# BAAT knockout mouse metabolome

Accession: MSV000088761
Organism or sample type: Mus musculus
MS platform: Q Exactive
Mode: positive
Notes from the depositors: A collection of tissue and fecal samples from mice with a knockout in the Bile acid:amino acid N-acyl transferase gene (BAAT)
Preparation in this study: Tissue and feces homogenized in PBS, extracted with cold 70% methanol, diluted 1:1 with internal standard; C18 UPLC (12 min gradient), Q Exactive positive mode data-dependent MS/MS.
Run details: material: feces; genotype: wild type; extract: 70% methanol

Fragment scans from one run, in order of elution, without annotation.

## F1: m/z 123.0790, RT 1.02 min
62.0708 ... 44
73.9304 ... 45
82.0524 ... 999
96.0438 ... 55
123.0814 ... 84

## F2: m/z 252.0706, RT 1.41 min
59.0492 ... 33
76.9733 ... 40
80.9452 ... 80
111.1294 ... 36
116.9661 ... 806
144.9609 ... 999
166.0440 ... 36
173.0952 ... 43
187.0078 ... 226
223.1689 ... 46
229.0551 ... 160

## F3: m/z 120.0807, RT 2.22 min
103.0540 ... 205
120.0806 ... 999

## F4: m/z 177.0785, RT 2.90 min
55.9346 ... 375
71.9293 ... 28
72.9371 ... 139
88.9682 ... 48
89.9400 ... 28
90.9475 ... 76
107.9506 ... 37
114.9714 ... 171
125.9608 ... 97
128.9506 ... 357
135.9453 ... 164
146.0599 ... 999
146.9612 ... 352
149.0234 ... 58
153.9557 ... 245
158.9615 ... 43

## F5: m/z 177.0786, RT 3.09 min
55.9346 ... 183
72.9371 ... 68
88.9682 ... 34
90.9475 ... 41
107.9502 ... 20
114.9713 ... 76
125.9608 ... 48
128.9507 ... 155
135.9450 ... 70
146.0599 ... 999
146.9613 ... 185
149.0233 ... 38
153.9556 ... 94
158.9613 ... 21
177.0772 ... 26

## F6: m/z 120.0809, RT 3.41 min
103.0542 ... 300
120.0807 ... 999

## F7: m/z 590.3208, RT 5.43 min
67.0186 ... 28
86.0963 ... 999
133.9659 ... 27
217.0997 ... 47
225.1226 ... 206
243.1336 ... 109
253.9460 ... 35
330.1838 ... 33
355.4330 ... 28
356.2164 ... 84
403.3246 ... 31
427.4340 ... 36
452.6881 ... 35
459.2273 ... 52

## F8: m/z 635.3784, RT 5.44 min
86.0963 ... 999
118.9407 ... 28
160.0003 ... 30
195.8639 ... 23
217.1012 ... 33
223.7710 ... 26
225.1228 ... 106
243.1337 ... 147
244.0843 ... 29
328.2225 ... 77
356.2173 ... 189
372.7781 ... 34
443.2220 ... 37
459.2241 ... 106
548.9632 ... 31

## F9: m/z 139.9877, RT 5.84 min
57.9349 ... 305
59.9041 ... 37
116.9718 ... 999

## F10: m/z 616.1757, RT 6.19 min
429.4912 ... 56
469.5525 ... 70
483.1250 ... 87
497.1469 ... 127
498.1474 ... 275
508.5801 ... 71
557.1611 ... 424
616.1765 ... 999

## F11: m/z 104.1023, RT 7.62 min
58.0653 ... 999
60.0809 ... 695
69.9166 ... 203
